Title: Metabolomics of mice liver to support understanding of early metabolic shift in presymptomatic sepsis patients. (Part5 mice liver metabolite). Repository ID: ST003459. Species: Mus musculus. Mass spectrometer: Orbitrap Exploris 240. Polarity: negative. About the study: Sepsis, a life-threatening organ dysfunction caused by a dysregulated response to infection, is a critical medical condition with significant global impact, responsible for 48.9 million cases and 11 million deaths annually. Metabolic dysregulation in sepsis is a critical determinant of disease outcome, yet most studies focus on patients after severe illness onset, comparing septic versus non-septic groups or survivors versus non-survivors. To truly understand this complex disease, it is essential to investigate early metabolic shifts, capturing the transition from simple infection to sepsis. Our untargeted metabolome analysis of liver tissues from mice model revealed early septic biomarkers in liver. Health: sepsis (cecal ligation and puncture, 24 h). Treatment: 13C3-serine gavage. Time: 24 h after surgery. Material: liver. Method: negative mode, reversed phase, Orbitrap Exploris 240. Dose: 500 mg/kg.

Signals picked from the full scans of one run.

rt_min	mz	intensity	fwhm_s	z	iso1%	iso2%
4.59	187.109	1.0e5	3	-	-	-
4.59	365.932	9.0e4	3	-	-	-
4.59	244.060	8.7e4	3	-	-	-
4.59	356.000	8.4e4	3	-	-	-
4.59	344.988	6.1e4	3	-	-	-
4.59	375.960	5.9e4	4	-	-	-
4.59	445.943	5.4e4	4	-	-	-
4.60	359.031	3.9e5	3	1	14	-
4.60	576.021	2.9e5	3	1	22	29
4.60	302.045	2.0e5	3	-	-	-
4.60	488.917	1.6e5	3	-	-	-
4.60	332.959	1.2e5	3	-	-	-
4.60	331.036	1.1e5	3	-	-	-
4.60	110.025	1.1e5	3	-	-	-
4.60	311.050	1.0e5	3	-	-	-
4.60	390.933	9.9e4	3	-	-	-
4.60	360.141	9.3e4	2	-	-	-
4.60	410.975	7.9e4	3	-	-	-
4.60	490.918	7.0e4	3	-	-	-
4.60	152.035	6.6e4	3	-	-	-
4.60	487.910	5.4e4	3	-	-	-
4.61	219.081	3.7e5	3	-	-	-
4.61	347.110	3.2e5	3	-	-	-
4.61	231.099	2.0e5	3	-	-	-
4.61	427.938	5.6e4	3	-	-	-
4.61	275.089	5.3e4	2	-	-	-
4.63	400.021	5.6e4	3	-	-	-
4.64	276.102	9.6e4	3	-	-	-
4.64	227.905	6.8e4	7	-	-	-
4.65	336.168	1.1e5	3	-	-	-
4.65	345.039	8.1e4	3	-	-	-
4.65	344.031	7.8e4	3	-	-	-
4.66	440.038	7.1e4	3	-	-	-
4.67	403.068	1.7e5	3	-	-	-
4.67	393.040	1.0e5	3	-	-	-
4.67	358.071	9.1e4	3	-	-	-
4.67	339.838	8.5e4	54	-	-	-
4.67	383.011	7.6e4	3	-	-	-
4.68	102.949	3.2e5	7	-	-	-
4.68	332.146	1.0e5	3	-	-	-
4.68	134.988	8.1e4	48	-	-	-
4.68	511.793	7.5e4	25	-	-	-
4.69	134.865	3.1e5	27	-	-	-
4.69	237.934	8.7e4	3	-	-	-
4.69	494.790	6.3e4	26	-	-	-
4.70	580.274	3.3e5	3	1	30	-
4.70	247.962	7.0e4	7	-	-	-
4.72	258.182	3.0e5	3	1	12	-
4.72	155.874	2.8e5	27	-	-	-
4.72	170.871	2.4e5	25	-	-	-
4.72	157.872	1.7e5	27	-	-	-
4.72	326.830	1.3e5	24	-	-	-
4.72	304.151	1.0e5	3	-	-	-
4.72	338.859	7.0e4	25	-	-	-
4.73	239.903	1.7e5	25	-	-	-
4.73	256.955	1.2e5	58	-	-	-
4.73	201.088	9.7e4	3	-	-	-
4.73	197.890	7.9e4	24	-	-	-
4.73	161.045	6.7e4	5	-	-	-
4.73	277.123	5.6e4	4	-	-	-
4.74	292.167	2.9e5	3	1	12	-
4.74	249.092	1.8e5	3	-	-	-
4.74	189.858	1.1e5	25	-	-	-
4.74	193.877	7.8e4	25	-	-	-
4.74	258.916	6.6e4	24	-	-	-
4.75	187.109	2.3e5	3	-	-	-
4.75	187.861	1.5e5	25	-	-	-
4.75	331.060	1.4e5	3	-	-	-
4.75	316.151	9.6e4	5	1	16	-
4.75	333.060	9.0e4	3	-	-	-
4.75	321.031	7.6e4	3	-	-	-
4.75	320.023	6.4e4	3	-	-	-
4.75	330.052	5.6e4	3	-	-	-
4.76	302.135	9.6e4	4	-	-	-
4.77	183.848	1.7e5	25	-	-	-
4.78	298.070	2.9e5	3	-	-	-
4.78	301.131	2.4e5	3	-	-	-
4.78	274.141	1.3e5	3	-	-	-
4.78	238.858	1.1e5	24	-	-	-
4.78	231.099	7.2e4	3	-	-	-
4.79	136.863	1.3e5	28	-	-	-
4.79	240.855	7.2e4	23	-	-	-
4.79	536.894	6.0e4	3	-	-	-
4.81	320.065	1.6e5	3	-	-	-
4.81	461.909	1.3e5	3	-	-	-
4.81	436.969	1.0e5	3	-	-	-
4.81	463.906	7.6e4	3	-	-	-
4.81	426.941	6.9e4	3	-	-	-
4.81	481.967	5.9e4	3	-	-	-
4.81	471.938	5.8e4	3	-	-	-
4.81	373.173	5.5e4	8	-	-	-
4.82	286.189	3.6e5	3	1	11	-
4.82	195.811	7.1e4	20	-	-	-
4.83	238.875	8.4e4	17	-	-	-
4.83	303.913	5.9e4	17	-	-	-
4.84	274.130	9.9e4	3	-	-	-
4.85	89.024	3.7e5	16	-	-	-
4.85	309.109	1.4e5	3	-	-	-
4.85	231.871	8.6e4	24	-	-	-
4.85	257.914	8.0e4	25	-	-	-
